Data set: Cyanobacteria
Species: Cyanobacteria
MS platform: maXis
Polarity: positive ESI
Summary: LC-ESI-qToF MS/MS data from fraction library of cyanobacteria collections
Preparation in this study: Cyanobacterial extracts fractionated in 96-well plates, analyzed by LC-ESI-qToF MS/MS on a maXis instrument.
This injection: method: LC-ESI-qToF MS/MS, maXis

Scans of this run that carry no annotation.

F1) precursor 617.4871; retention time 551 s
strong (>30%): 337.271 339.287 568.703 601.516 602.524 615.422
medium (5-30%): 109.098 163.111 453.350 615.912

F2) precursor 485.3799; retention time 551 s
strong (>30%): 283.202 377.679 421.330 431.691 483.354
medium (5-30%): 124.082 201.059 344.138 373.232 464.455

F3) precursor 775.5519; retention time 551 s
strong (>30%): 97.059 171.111 185.152 203.163 228.046 337.268 401.081 497.302 565.294 773.545

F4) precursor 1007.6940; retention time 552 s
strong (>30%): 267.085 301.096 353.133 455.097 463.272 633.610 635.184 651.407 703.216 1005.638

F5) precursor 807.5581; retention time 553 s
strong (>30%): 803.563 804.489 804.563 805.497
medium (5-30%): 301.091 495.287 497.246 498.306 757.458 803.479

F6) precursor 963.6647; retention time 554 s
strong (>30%): 123.076 132.093 199.166 328.226 487.966 653.207 660.347 960.250 961.607 961.984

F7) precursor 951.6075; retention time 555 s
strong (>30%): 267.147 344.178 390.207 430.225 536.249 592.870 613.480 683.368 902.576 948.078

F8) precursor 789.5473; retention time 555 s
strong (>30%): 198.971 259.173 313.271 493.275 537.292 537.325 605.474 785.476 787.495 787.548

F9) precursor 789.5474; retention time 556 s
strong (>30%): 493.275 787.489
medium (5-30%): 337.269 383.222 445.255 494.283 511.245 538.304 621.461 681.247

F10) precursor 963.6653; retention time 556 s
strong (>30%): 131.050 219.096 226.952 264.266 289.242 298.133 301.141 904.430 959.553 961.616

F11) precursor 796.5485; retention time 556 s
strong (>30%): 191.102 323.232 339.305 431.319 449.317 792.485 793.489 793.578 794.051 794.565

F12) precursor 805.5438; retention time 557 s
strong (>30%): 676.417 717.417 718.419 803.492 803.562
medium (5-30%): 493.275 494.279 565.296 787.496 788.494

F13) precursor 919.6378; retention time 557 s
strong (>30%): 226.972 227.197 467.532 503.246 677.978 678.977 789.993 790.990 854.785 917.556

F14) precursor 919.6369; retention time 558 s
strong (>30%): 226.954 272.938 344.164 551.275 601.365 789.993 813.360 860.520 916.512 917.575

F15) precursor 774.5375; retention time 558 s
strong (>30%): 354.905 475.101 493.135 525.254 565.292 649.341 770.504 771.497 772.025 772.564

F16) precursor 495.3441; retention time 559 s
strong (>30%): 186.153 203.995 243.290 249.185 303.026 322.247 411.026 492.686 492.845 493.293

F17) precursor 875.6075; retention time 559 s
strong (>30%): 226.941 327.221 382.439 482.163 549.196 571.731 804.561 805.512 829.513 873.485

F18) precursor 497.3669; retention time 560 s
strong (>30%): 494.566 495.321 495.568
medium (5-30%): 226.949 385.234 495.242 495.822
weak (<5%): 228.064 232.140 425.827

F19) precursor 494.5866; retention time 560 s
strong (>30%): 185.154 226.944 232.131 242.289 270.308 285.084 304.729 319.804 492.378 492.442

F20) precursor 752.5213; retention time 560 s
strong (>30%): 243.215 311.252 385.227 576.509 587.470 588.471 749.525 750.012 750.517 751.015

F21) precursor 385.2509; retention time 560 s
strong (>30%): 221.157 238.087 252.865 286.302 287.127 302.707 367.331 382.412 382.442 383.268

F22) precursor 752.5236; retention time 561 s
strong (>30%): 311.258 313.271 576.510 577.502 587.464 588.470 749.522 750.008 750.518 751.013

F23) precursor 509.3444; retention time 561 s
strong (>30%): 135.078 166.082 195.101 220.093 243.151 386.388 467.339 473.809 494.795 507.330

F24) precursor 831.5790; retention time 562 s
strong (>30%): 283.032 339.179 362.936 466.540 521.310 783.452 784.466 796.494 797.007 829.509

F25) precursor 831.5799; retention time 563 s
strong (>30%): 299.069 333.202 427.243 460.219 469.354 510.253 703.470 763.487 828.531 829.496

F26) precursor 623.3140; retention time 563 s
strong (>30%): 545.254 546.253 574.246 605.284
medium (5-30%): 373.179 463.358 513.214 545.315 564.259 591.259

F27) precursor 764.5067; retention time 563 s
strong (>30%): 195.002 309.239 730.474 730.978 731.476
medium (5-30%): 311.259 505.386 585.446 761.484 764.513

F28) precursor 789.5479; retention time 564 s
strong (>30%): 787.511
medium (5-30%): 198.974 317.204 345.198 493.267 495.289 510.269 535.281 536.269 752.499

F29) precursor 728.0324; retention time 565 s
strong (>30%): 195.001 231.171 263.125 329.268 394.239 449.059 538.375 571.269 679.928 725.495

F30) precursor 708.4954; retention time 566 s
strong (>30%): 705.985 706.489 706.992
medium (5-30%): 108.869 290.150 453.325 572.412 704.480 705.438 705.720

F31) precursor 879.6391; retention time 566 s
strong (>30%): 200.951 227.193 244.054 549.314 554.312 631.419 777.503 793.460 807.497 877.574

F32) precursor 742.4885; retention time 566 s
strong (>30%): 708.463 708.963 709.466 709.971
medium (5-30%): 177.151 311.254 463.099 575.504 710.456 742.492

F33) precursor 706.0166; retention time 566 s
strong (>30%): 133.085 177.113 211.151 309.203 430.910 466.526 540.453 702.510 703.560 704.499

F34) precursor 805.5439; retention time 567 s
strong (>30%): 357.150 495.289 525.263 591.311 592.319 593.331 717.414 719.431
medium (5-30%): 519.291 803.555

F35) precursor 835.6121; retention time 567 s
strong (>30%): 226.952 311.294 340.304 453.311 592.327 678.460 759.459 831.540 832.533 833.534

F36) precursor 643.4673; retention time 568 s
strong (>30%): 107.086 139.027 201.962 263.129 273.215 466.529 486.319 555.437 575.129 596.378

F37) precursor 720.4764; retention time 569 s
strong (>30%): 686.449 686.950 687.451
medium (5-30%): 286.305 353.296 361.310 687.953 688.448 716.440 717.353

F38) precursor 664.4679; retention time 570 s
strong (>30%): 505.386 653.956 661.488 661.958 662.456 662.961
medium (5-30%): 133.084 309.190 654.439 661.430

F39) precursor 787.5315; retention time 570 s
strong (>30%): 198.972 311.292 365.229 493.275 495.294 509.274 519.291 536.284 627.472 785.479

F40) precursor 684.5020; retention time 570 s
strong (>30%): 177.114 182.128 325.229 391.111 409.126 481.259 521.380 664.613 675.447 682.920

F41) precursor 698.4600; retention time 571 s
strong (>30%): 664.438 664.937
medium (5-30%): 309.086 421.121 665.440 665.933
weak (<5%): 226.947 353.067 422.129 675.433

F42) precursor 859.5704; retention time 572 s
strong (>30%): 149.118 227.202 386.212 789.503 791.539 793.567 815.516 856.489 857.560 858.047

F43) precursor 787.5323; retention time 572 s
strong (>30%): 147.115 198.976 226.952 459.324 495.294 509.270 511.290 783.500 785.487 785.530

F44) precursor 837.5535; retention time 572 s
strong (>30%): 226.953 227.201 611.465 675.353 702.867 833.547 834.546 835.555
medium (5-30%): 461.253 659.519

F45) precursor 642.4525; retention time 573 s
strong (>30%): 639.399 639.944 640.444 640.942
medium (5-30%): 133.086 177.112 631.410 631.443 640.385 640.579

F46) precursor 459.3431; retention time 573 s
strong (>30%): 140.118 191.179 227.122 238.097 315.170 399.267 429.285 436.306 457.309 457.356

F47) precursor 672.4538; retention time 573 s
strong (>30%): 642.424
medium (5-30%): 291.184 502.286 596.248 642.921 643.236 643.426 669.457 670.469 670.612

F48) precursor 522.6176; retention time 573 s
strong (>30%): 116.089 229.025 270.319 370.110 371.252 376.706 441.375 443.444 490.864 520.580

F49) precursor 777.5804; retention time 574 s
strong (>30%): 495.287 497.308 567.309 568.317 581.332 613.486 614.489 642.417 643.938 775.506

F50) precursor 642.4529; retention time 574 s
strong (>30%): 639.947 640.447 640.948
medium (5-30%): 254.141 358.272 505.290 631.431 631.921

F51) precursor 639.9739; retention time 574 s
strong (>30%): 232.134 332.164 629.955 631.433 631.935
medium (5-30%): 166.090 221.166 350.692 354.182 632.429

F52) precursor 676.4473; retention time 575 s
strong (>30%): 642.423 642.924
medium (5-30%): 643.425 643.925
weak (<5%): 201.166 424.326 637.444 643.678 643.731 673.468

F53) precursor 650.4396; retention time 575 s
strong (>30%): 198.154 284.141 309.046 374.407 375.054 462.295 620.404 633.388 647.448 648.435

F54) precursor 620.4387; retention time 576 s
strong (>30%): 617.929 618.430
medium (5-30%): 133.084 155.099 243.143 265.163 485.301 609.417 609.926 617.448

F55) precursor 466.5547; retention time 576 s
strong (>30%): 147.115 159.113 214.250 303.303 399.270 399.360 427.355 437.175 463.322 464.361

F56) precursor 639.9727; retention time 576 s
strong (>30%): 133.083 365.309 481.696 604.899 610.320 631.435 631.942 636.379 637.303 637.675

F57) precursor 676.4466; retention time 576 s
strong (>30%): 642.424 642.926
medium (5-30%): 147.074 187.150 189.121 309.196 403.249 642.514 643.424 643.935

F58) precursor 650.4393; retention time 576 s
strong (>30%): 620.408 620.912 647.434
medium (5-30%): 181.123 215.173 402.242 446.226 621.401 621.909 648.442

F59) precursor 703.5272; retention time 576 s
strong (>30%): 220.861 226.951 287.850 311.197 425.120 472.299 620.414 621.418 701.432 701.482

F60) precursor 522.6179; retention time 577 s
strong (>30%): 93.073 119.082 170.106 173.148 239.126 359.203 367.263 519.401 520.309 520.567
